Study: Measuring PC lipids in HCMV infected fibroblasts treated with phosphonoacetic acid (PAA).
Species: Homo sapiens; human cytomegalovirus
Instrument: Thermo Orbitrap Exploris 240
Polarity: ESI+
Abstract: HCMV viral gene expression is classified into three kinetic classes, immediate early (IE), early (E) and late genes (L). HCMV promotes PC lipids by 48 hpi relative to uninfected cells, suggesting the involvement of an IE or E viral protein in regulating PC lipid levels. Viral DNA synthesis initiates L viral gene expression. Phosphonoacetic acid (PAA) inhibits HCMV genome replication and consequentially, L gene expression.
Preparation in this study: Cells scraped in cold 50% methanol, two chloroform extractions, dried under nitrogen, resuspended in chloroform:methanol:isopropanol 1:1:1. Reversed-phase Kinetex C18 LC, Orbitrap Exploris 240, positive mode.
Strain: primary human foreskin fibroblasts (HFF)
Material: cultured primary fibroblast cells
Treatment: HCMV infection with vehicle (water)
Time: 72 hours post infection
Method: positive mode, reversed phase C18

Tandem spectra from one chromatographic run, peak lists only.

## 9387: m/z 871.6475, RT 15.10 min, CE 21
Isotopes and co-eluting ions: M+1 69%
strong (>30%): 209.2014
medium (5-30%): 143.1315 197.2405 262.8544 281.2008 298.8900 357.0650 409.2290 805.0177 871.6406

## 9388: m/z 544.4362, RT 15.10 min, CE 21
strong (>30%): 58.0042 58.0062 224.0197 227.0832 230.7867 287.0578 289.7034 472.7583

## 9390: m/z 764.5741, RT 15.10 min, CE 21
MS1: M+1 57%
strong (>30%): 102.1277 764.5742

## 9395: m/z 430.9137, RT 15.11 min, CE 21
strong (>30%): 158.9641
medium (5-30%): 64.9775 430.9151
weak (<5%): 60.0808 77.0348 173.8783 192.9509 195.0461 227.0079 259.1582 401.9315 407.7801

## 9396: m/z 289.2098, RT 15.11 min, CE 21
strong (>30%): 88.1121
medium (5-30%): 55.9047 78.0813 119.9307 234.8544 283.8379

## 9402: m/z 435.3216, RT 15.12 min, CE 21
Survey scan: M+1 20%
strong (>30%): 435.3243
medium (5-30%): 71.0741 76.8865 285.1177 312.8348 409.2428

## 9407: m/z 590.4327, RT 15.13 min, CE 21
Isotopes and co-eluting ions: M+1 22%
strong (>30%): 102.1277 590.4302
medium (5-30%): 123.9583 153.1343 194.0251 315.9330 535.8104

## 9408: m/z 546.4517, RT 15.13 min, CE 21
strong (>30%): 156.1383 224.1510 322.8409 363.3470
medium (5-30%): 92.0143 181.9110 375.1729 455.1827

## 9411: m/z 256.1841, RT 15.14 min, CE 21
strong (>30%): 256.1841
weak (<5%): 88.0756 125.1072 194.0093

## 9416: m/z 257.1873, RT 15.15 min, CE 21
strong (>30%): 257.1876
weak (<5%): 76.0214 131.0188 195.0128

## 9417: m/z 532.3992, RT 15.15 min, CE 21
strong (>30%): 142.1226 459.3183
medium (5-30%): 115.8372 118.0610 358.3936

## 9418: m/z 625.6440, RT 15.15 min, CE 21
strong (>30%): 88.1122 513.2548 625.6368
medium (5-30%): 67.0497 164.9741 182.7770 454.9148 506.7018 571.9412 593.6288

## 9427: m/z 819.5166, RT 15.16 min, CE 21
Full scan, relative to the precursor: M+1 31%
strong (>30%): 156.1746 177.8532 469.3492 539.2885 640.7843 726.2007

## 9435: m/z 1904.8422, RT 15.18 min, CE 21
strong (>30%): 171.9493 203.7251 221.8167 260.7037 283.3780 328.2838 533.6673 597.8626 687.4867 747.9596 1147.1709 1350.3192 1526.0331 1589.8240

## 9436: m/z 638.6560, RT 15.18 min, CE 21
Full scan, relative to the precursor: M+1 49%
strong (>30%): 102.1276
medium (5-30%): 94.8910 103.1311 108.8927 385.3881 538.5391 566.5701

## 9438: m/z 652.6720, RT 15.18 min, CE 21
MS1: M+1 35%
strong (>30%): 88.1121
medium (5-30%): 83.0327 113.8440 142.8583 208.1801 306.0378 363.0736 392.8164 477.3027 582.7426

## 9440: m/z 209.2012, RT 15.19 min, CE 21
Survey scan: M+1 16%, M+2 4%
strong (>30%): 209.2011
weak (<5%): 149.0233 167.0340

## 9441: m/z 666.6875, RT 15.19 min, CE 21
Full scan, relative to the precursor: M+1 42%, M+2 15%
strong (>30%): 102.1277
medium (5-30%): 90.9229 205.9303 287.2643 314.8088 363.2598 473.5800 554.3393 555.9305 565.5659 666.6874
weak (<5%): 137.9300

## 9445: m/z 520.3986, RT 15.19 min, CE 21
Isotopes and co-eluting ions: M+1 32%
strong (>30%): 102.1280 214.2101 293.3159 299.0633 407.0568 484.1633

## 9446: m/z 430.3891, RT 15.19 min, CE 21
strong (>30%): 158.9640
medium (5-30%): 60.0809 64.9774 98.9843 203.0855 311.2941 430.3878
weak (<5%): 360.0293

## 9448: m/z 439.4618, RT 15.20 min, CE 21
strong (>30%): 108.0458 176.9075 243.1741 244.1100 361.7936 422.0475

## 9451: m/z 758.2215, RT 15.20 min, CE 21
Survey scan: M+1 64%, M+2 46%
strong (>30%): 758.2217
medium (5-30%): 149.0450 221.0847 239.0944 281.0506 299.0618 341.0187 355.0699 359.0289 415.0358 429.0878 503.1061
weak (<5%): 133.8737 167.0559 184.0735 225.0422 344.9764 583.2098

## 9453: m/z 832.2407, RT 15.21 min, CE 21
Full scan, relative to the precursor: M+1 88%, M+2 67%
strong (>30%): 355.0695 832.2374
medium (5-30%): 116.0110 160.9518 164.1892 170.1540 215.9353 221.0850 239.0948 281.0516 299.0621 346.8774 415.0360 453.2532 526.0432

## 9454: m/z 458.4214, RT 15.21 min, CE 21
strong (>30%): 64.9774 86.8954 88.1120 118.9658

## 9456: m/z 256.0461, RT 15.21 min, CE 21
strong (>30%): 194.0093 256.0461
medium (5-30%): 125.1073

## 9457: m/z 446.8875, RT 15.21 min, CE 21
strong (>30%): 55.9933 66.9694 101.0256 116.9718 121.1604 174.9379 235.0659 275.9977
medium (5-30%): 205.7704 435.4380

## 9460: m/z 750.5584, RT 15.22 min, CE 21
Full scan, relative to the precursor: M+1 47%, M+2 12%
strong (>30%): 88.1120 750.5581

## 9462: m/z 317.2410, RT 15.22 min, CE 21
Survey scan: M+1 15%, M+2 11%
strong (>30%): 102.1277
medium (5-30%): 77.8728 97.8668 101.1045 185.0820 249.8440

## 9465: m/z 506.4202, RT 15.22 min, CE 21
strong (>30%): 88.1176 96.0748 102.1278 116.1069 128.9224 408.4730 415.4846 469.4610

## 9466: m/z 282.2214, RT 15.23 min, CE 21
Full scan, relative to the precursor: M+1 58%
strong (>30%): 282.2216
weak (<5%): 131.0755 230.0490 250.1147

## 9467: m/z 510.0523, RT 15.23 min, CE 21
strong (>30%): 59.9943 175.0079 196.9274 204.8749 251.0791 259.0911 283.3512 332.9118 486.4704

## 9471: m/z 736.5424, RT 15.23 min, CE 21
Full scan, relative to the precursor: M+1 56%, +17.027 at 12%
strong (>30%): 736.5428
medium (5-30%): 495.2654 551.3257 607.3911 663.4532
weak (<5%): 160.0009 210.2093 272.9725 282.9668 335.0467

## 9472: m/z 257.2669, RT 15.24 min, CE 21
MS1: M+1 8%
strong (>30%): 257.2669
weak (<5%): 61.0061 65.0713 89.0790 157.0793 158.7988 195.0131 196.0055

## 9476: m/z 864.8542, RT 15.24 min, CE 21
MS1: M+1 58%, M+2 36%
strong (>30%): 369.3516
medium (5-30%): 102.0796 105.0705 135.1165 162.9651 164.8395 184.1690 225.1268 464.2050 526.6599 601.4671 625.0295 785.3719

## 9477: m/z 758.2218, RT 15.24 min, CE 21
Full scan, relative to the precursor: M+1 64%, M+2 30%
strong (>30%): 184.0735 281.0511 299.0620
medium (5-30%): 149.0451 360.0313 620.7404

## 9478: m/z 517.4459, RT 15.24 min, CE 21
strong (>30%): 115.1150 128.3046 141.3859 141.7187 148.3560 168.2469 297.5530 326.5441 357.5875 461.7492 485.0894

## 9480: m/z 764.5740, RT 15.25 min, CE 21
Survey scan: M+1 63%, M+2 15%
strong (>30%): 102.1277 764.5741

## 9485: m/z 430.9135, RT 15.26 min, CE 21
strong (>30%): 158.9641
medium (5-30%): 60.0808 64.9774 430.9142
weak (<5%): 166.0904 221.9757

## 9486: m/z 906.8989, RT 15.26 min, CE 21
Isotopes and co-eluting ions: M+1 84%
strong (>30%): 95.9375 225.8198 299.0626 305.0284 324.1728 355.0709 359.0280 400.4156 410.3788 429.0887

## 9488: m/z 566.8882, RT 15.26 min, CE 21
strong (>30%): 71.0491 114.0506 126.8654 158.9642 281.2950 282.2785 283.2833 299.3058 300.3092 310.3105 311.3134 315.3349 327.3383 328.3409 346.6521 430.9135

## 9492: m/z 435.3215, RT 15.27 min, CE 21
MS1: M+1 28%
strong (>30%): 225.9392 435.3256
medium (5-30%): 51.9340 62.9765 80.0968 88.9672 182.8676 298.0110

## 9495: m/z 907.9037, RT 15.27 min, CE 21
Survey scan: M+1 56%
strong (>30%): 117.8940 231.2109 355.0696 366.7321 497.7427 498.0909 592.7328 610.6832

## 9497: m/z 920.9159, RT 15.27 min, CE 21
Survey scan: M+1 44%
strong (>30%): 159.0213 166.9381 193.1549 237.8273 255.0328 405.2119 430.8158 772.3507

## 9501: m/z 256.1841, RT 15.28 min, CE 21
strong (>30%): 256.1841
weak (<5%): 88.0757 125.1073 194.0093

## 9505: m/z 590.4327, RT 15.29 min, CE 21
strong (>30%): 102.1278
medium (5-30%): 96.8659 309.0812 314.7437 590.4311

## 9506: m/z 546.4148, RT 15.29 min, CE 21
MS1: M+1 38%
strong (>30%): 64.9772 68.0514 156.1381 279.6968 341.4125 411.1364

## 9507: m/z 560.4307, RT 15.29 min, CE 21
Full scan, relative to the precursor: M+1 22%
strong (>30%): 129.8409 158.9638 170.1542 227.8561 271.2186 361.2175 366.6558 413.8693 480.6566

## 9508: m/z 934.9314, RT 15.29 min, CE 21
strong (>30%): 103.1020 169.8901 192.7986 195.2146 203.9662 323.1909

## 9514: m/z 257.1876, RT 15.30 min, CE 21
strong (>30%): 257.1875
weak (<5%): 71.9881 72.8897 76.9658 123.1644 195.0125

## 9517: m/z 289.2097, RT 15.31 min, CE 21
strong (>30%): 88.1121
medium (5-30%): 88.1153 148.8424 248.9335 270.1886

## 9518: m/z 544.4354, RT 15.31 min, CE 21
strong (>30%): 74.9934 98.9498 135.1606 167.9934 178.8236 202.0896 227.0830

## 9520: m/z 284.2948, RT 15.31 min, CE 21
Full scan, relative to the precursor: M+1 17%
strong (>30%): 284.2946
weak (<5%): 284.0551

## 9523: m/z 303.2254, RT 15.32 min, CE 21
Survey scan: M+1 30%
strong (>30%): 102.1277
medium (5-30%): 55.2754 61.6806 63.7836 88.1120 88.3127 160.6508 263.6259 276.6780

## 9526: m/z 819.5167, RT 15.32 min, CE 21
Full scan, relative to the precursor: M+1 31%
strong (>30%): 110.0023 156.1748 297.9321 308.2414 670.1528 800.4245

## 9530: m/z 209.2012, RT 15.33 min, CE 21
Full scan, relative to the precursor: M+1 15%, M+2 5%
strong (>30%): 209.2011
weak (<5%): 149.0233 167.0338

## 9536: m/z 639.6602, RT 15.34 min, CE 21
strong (>30%): 102.1277
medium (5-30%): 72.8965 84.1120 123.1586 143.0998 178.8917 281.2484 319.0926

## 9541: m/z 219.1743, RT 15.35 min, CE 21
strong (>30%): 219.1742
weak (<5%): 54.0552 104.1069 177.0909

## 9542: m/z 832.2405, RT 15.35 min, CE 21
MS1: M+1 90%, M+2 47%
strong (>30%): 355.0701 832.2383
medium (5-30%): 149.0451 179.9062 221.0845 281.0521 299.0614 303.2343 305.3010 359.0300 367.0703 373.2043 381.3651 415.0367 477.1783 543.1884 779.4202
weak (<5%): 338.9488

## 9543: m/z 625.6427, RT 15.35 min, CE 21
strong (>30%): 88.1121 625.6390
medium (5-30%): 79.0303 89.1154 137.0091 239.0945 373.9521 513.2534 514.7005 566.5716

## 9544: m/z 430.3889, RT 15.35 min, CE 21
strong (>30%): 158.9640
medium (5-30%): 60.0809 64.9775 430.3893
weak (<5%): 83.9436 311.2950 360.0303

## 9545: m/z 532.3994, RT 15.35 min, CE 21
strong (>30%): 142.1227
medium (5-30%): 100.8550 109.9534 120.1233 242.0642 246.0848 508.3710

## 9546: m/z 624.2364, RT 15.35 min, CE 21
strong (>30%): 88.1121
medium (5-30%): 239.0959 245.7237 281.2947 283.8430 299.3050 369.1232 502.8323 537.5363 565.5658 572.8835 579.8397 611.5627 624.2371

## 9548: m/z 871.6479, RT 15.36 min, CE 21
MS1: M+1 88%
strong (>30%): 209.2012
medium (5-30%): 102.1178 123.9112 175.1774 321.1838 438.0083 476.7012 751.4421 819.4316

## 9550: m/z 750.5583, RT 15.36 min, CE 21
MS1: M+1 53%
strong (>30%): 88.1120 750.5583

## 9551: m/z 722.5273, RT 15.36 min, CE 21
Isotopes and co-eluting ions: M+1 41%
strong (>30%): 722.5262
medium (5-30%): 495.2661 551.3260 607.3907 663.4517
weak (<5%): 147.9316 155.0414 295.2932 492.4864

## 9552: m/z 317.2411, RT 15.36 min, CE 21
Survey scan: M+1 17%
strong (>30%): 102.1276
medium (5-30%): 193.8933 228.9549

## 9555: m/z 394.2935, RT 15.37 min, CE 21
strong (>30%): 71.0854 149.0233 150.0267 151.0277 193.9911 202.0900 209.1175 330.0146 337.1906 379.8265

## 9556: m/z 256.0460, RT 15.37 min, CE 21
strong (>30%): 194.0093 256.0461
medium (5-30%): 88.0756 125.1074 174.1061

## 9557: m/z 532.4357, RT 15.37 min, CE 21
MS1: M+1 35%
strong (>30%): 62.9681 142.1228 234.1993 263.0077 263.0254 272.2719 334.9130 509.8113

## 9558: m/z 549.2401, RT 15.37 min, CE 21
strong (>30%): 63.2575 71.6535 110.4730 150.7876 163.8012 413.2667 450.4660

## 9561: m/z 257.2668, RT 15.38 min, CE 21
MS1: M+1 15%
strong (>30%): 257.2668
weak (<5%): 119.0360 150.1657 195.0128

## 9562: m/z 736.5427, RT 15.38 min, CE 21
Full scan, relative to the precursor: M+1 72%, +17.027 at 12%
strong (>30%): 736.5421
medium (5-30%): 551.3276 607.3896 663.4500
weak (<5%): 92.0189 112.1449 142.0684 159.9426 223.1003 334.2917 336.2919 495.2649 496.9023 525.7000 542.0185 602.0154 649.5889

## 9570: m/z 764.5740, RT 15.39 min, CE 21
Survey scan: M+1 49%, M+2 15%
strong (>30%): 102.1277 764.5740

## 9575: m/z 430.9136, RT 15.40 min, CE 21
strong (>30%): 158.9640
medium (5-30%): 60.0808 64.9774 430.9147
weak (<5%): 61.9966 98.9842 207.2458 208.9548 238.2882 361.0281
